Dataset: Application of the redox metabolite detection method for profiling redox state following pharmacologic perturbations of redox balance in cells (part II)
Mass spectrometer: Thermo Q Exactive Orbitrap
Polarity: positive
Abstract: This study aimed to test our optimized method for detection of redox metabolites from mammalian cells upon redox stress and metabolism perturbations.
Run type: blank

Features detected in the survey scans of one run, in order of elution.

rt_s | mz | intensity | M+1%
487 | 167.154 | 3.0e4 | -
487 | 237.169 | 3.0e4 | -
487 | 252.122 | 2.5e4 | -
489 | 283.174 | 4.3e4 | -
489 | 181.122 | 3.8e4 | -
489 | 478.388 | 3.6e4 | -
489 | 157.170 | 3.3e4 | -
489 | 128.070 | 3.2e4 | -
489 | 270.217 | 3.0e4 | -
491 | 127.075 | 3.5e4 | -
491 | 352.320 | 3.1e4 | -
491 | 162.076 | 3.1e4 | -
491 | 217.107 | 2.9e4 | -
491 | 115.075 | 2.4e4 | -
491 | 178.962 | 2.3e4 | -
493 | 203.955 | 3.5e4 | -
493 | 132.065 | 3.2e4 | -
493 | 294.227 | 2.7e4 | -
495 | 197.153 | 4.0e4 | -
495 | 98.984 | 3.8e4 | -
495 | 113.059 | 3.0e4 | -
495 | 216.979 | 2.7e4 | -
495 | 83.014 | 2.2e4 | -
498 | 256.263 | 3.6e4 | -
498 | 178.130 | 3.6e4 | -
498 | 185.117 | 3.3e4 | -
498 | 207.174 | 3.2e4 | -
498 | 109.101 | 3.0e4 | -
498 | 240.180 | 2.9e4 | -
498 | 342.299 | 2.5e4 | -
498 | 123.080 | 2.1e4 | -
500 | 225.196 | 3.7e4 | -
500 | 280.162 | 3.6e4 | -
500 | 304.175 | 3.6e4 | -
500 | 178.035 | 3.3e4 | -
500 | 183.138 | 3.2e4 | -
502 | 177.091 | 4.4e4 | -
502 | 198.112 | 4.0e4 | -
502 | 177.148 | 3.6e4 | -
502 | 183.101 | 2.9e4 | -
502 | 117.138 | 2.9e4 | -
502 | 226.137 | 2.8e4 | -
502 | 157.122 | 2.6e4 | -
502 | 291.068 | 2.4e4 | -
504 | 215.157 | 3.5e4 | -
504 | 191.110 | 3.3e4 | -
504 | 223.063 | 3.2e4 | -
504 | 180.102 | 3.1e4 | -
504 | 167.154 | 2.7e4 | -
506 | 314.048 | 3.3e4 | -
506 | 142.134 | 3.1e4 | -
506 | 252.122 | 2.8e4 | -
506 | 139.075 | 2.5e4 | -
508 | 350.326 | 4.1e4 | -
508 | 236.112 | 3.5e4 | -
508 | 318.900 | 2.5e4 | -
508 | 111.117 | 2.5e4 | -
511 | 380.020 | 3.5e4 | -
511 | 126.055 | 3.0e4 | -
513 | 300.904 | 3.5e4 | -
513 | 143.154 | 3.4e4 | -
513 | 356.005 | 3.4e4 | -
513 | 262.143 | 3.2e4 | -
513 | 333.334 | 3.2e4 | -
513 | 217.107 | 3.0e4 | -
513 | 214.180 | 3.0e4 | -
513 | 168.123 | 2.8e4 | -
513 | 297.242 | 2.7e4 | -
513 | 332.279 | 2.5e4 | -
515 | 111.091 | 4.1e4 | -
515 | 471.104 | 4.0e4 | -
515 | 415.042 | 3.8e4 | -
515 | 240.180 | 3.7e4 | -
515 | 374.856 | 3.7e4 | -
515 | 159.168 | 3.6e4 | -
515 | 332.185 | 3.5e4 | -
515 | 476.393 | 3.4e4 | -
515 | 526.430 | 3.4e4 | -
515 | 148.172 | 3.3e4 | -
515 | 157.097 | 3.2e4 | -
515 | 157.170 | 3.1e4 | -
515 | 403.304 | 3.0e4 | -
515 | 158.081 | 3.0e4 | -
515 | 190.049 | 2.8e4 | -
515 | 312.227 | 2.7e4 | -
515 | 272.258 | 2.6e4 | -
517 | 280.162 | 4.2e4 | -
517 | 194.154 | 3.7e4 | -
517 | 193.094 | 3.1e4 | -
517 | 280.104 | 3.0e4 | -
517 | 289.273 | 2.9e4 | -
517 | 144.065 | 2.4e4 | -
519 | 112.087 | 4.3e4 | -
519 | 212.143 | 4.0e4 | -
519 | 257.151 | 4.0e4 | -
519 | 181.122 | 3.8e4 | -
519 | 113.115 | 3.4e4 | -
519 | 250.891 | 3.0e4 | -
519 | 488.299 | 2.6e4 | -
519 | 195.138 | 2.4e4 | -
522 | 200.968 | 3.4e4 | -
522 | 157.122 | 3.3e4 | -
522 | 214.180 | 3.2e4 | -
522 | 191.128 | 3.1e4 | -
522 | 336.104 | 3.0e4 | -
522 | 352.320 | 2.7e4 | -
522 | 125.084 | 2.2e4 | -
524 | 178.035 | 3.4e4 | -
524 | 160.181 | 2.9e4 | -
524 | 252.122 | 2.6e4 | -
526 | 113.060 | 2.9e4 | -
526 | 166.064 | 2.7e4 | -
528 | 128.107 | 4.1e4 | -
528 | 394.351 | 3.7e4 | -
528 | 132.077 | 3.5e4 | -
528 | 197.153 | 3.1e4 | -
528 | 127.075 | 3.0e4 | -
530 | 272.971 | 4.3e4 | -
530 | 159.168 | 3.5e4 | -
530 | 477.151 | 3.3e4 | -
530 | 177.148 | 3.2e4 | -
530 | 304.175 | 2.9e4 | -
530 | 185.153 | 2.8e4 | -
530 | 206.066 | 2.6e4 | -
530 | 227.200 | 2.5e4 | -
532 | 364.136 | 4.3e4 | -
532 | 663.452 | 3.9e4 | -
532 | 290.969 | 3.5e4 | -
532 | 256.263 | 3.4e4 | -
532 | 185.165 | 2.9e4 | -
532 | 193.094 | 2.9e4 | -
532 | 273.253 | 2.8e4 | -
532 | 275.175 | 2.6e4 | -
535 | 174.992 | 4.1e4 | -
535 | 162.076 | 4.1e4 | -
535 | 415.042 | 4.0e4 | -
535 | 153.127 | 4.0e4 | -
535 | 135.080 | 3.5e4 | -
535 | 178.962 | 3.3e4 | -
535 | 113.115 | 3.1e4 | -
535 | 195.088 | 2.8e4 | -
535 | 464.143 | 2.8e4 | -
535 | 474.378 | 2.8e4 | -
535 | 223.063 | 2.7e4 | -
535 | 179.997 | 2.4e4 | -
535 | 146.081 | 2.1e4 | -
537 | 157.170 | 3.1e4 | -
537 | 196.126 | 2.3e4 | -
539 | 84.011 | 3.7e4 | -
539 | 225.196 | 3.6e4 | -
539 | 185.117 | 3.3e4 | -
539 | 380.020 | 3.2e4 | -
539 | 157.097 | 3.1e4 | -
539 | 157.122 | 2.7e4 | -
539 | 126.091 | 2.7e4 | -
539 | 179.063 | 2.4e4 | -
539 | 84.081 | 2.3e4 | -
541 | 213.159 | 3.9e4 | -
541 | 111.092 | 3.3e4 | -
541 | 140.082 | 3.2e4 | -
541 | 235.080 | 3.2e4 | -
541 | 350.326 | 3.0e4 | -
541 | 112.087 | 3.0e4 | -
541 | 207.174 | 2.9e4 | -
541 | 285.181 | 2.9e4 | -
541 | 113.060 | 2.7e4 | -
541 | 280.162 | 2.6e4 | -
541 | 143.039 | 2.5e4 | -
541 | 465.376 | 2.5e4 | -
541 | 154.134 | 2.4e4 | -
541 | 212.212 | 2.3e4 | -
541 | 130.933 | 2.3e4 | -
543 | 164.930 | 4.3e4 | -
543 | 156.077 | 3.1e4 | -
543 | 194.154 | 2.1e4 | -
543 | 256.058 | 1.9e4 | -
546 | 350.898 | 3.8e4 | -
546 | 358.294 | 3.4e4 | -
546 | 526.430 | 3.0e4 | -
546 | 272.258 | 2.7e4 | -
548 | 318.901 | 4.1e4 | -
548 | 183.101 | 3.3e4 | -
548 | 180.102 | 2.9e4 | -
548 | 204.226 | 2.7e4 | -
548 | 121.966 | 2.6e4 | -
548 | 158.117 | 2.5e4 | -
548 | 121.958 | 1.8e4 | -
550 | 265.179 | 4.2e4 | -
550 | 215.157 | 3.9e4 | -
550 | 225.020 | 3.7e4 | -
550 | 353.120 | 3.7e4 | -
550 | 471.104 | 3.3e4 | -
550 | 132.065 | 3.1e4 | -
550 | 403.304 | 3.1e4 | -
550 | 147.091 | 3.0e4 | -
550 | 229.199 | 3.0e4 | -
550 | 550.217 | 2.7e4 | -
550 | 102.091 | 2.6e4 | -
550 | 312.227 | 2.4e4 | -
550 | 191.111 | 2.0e4 | -
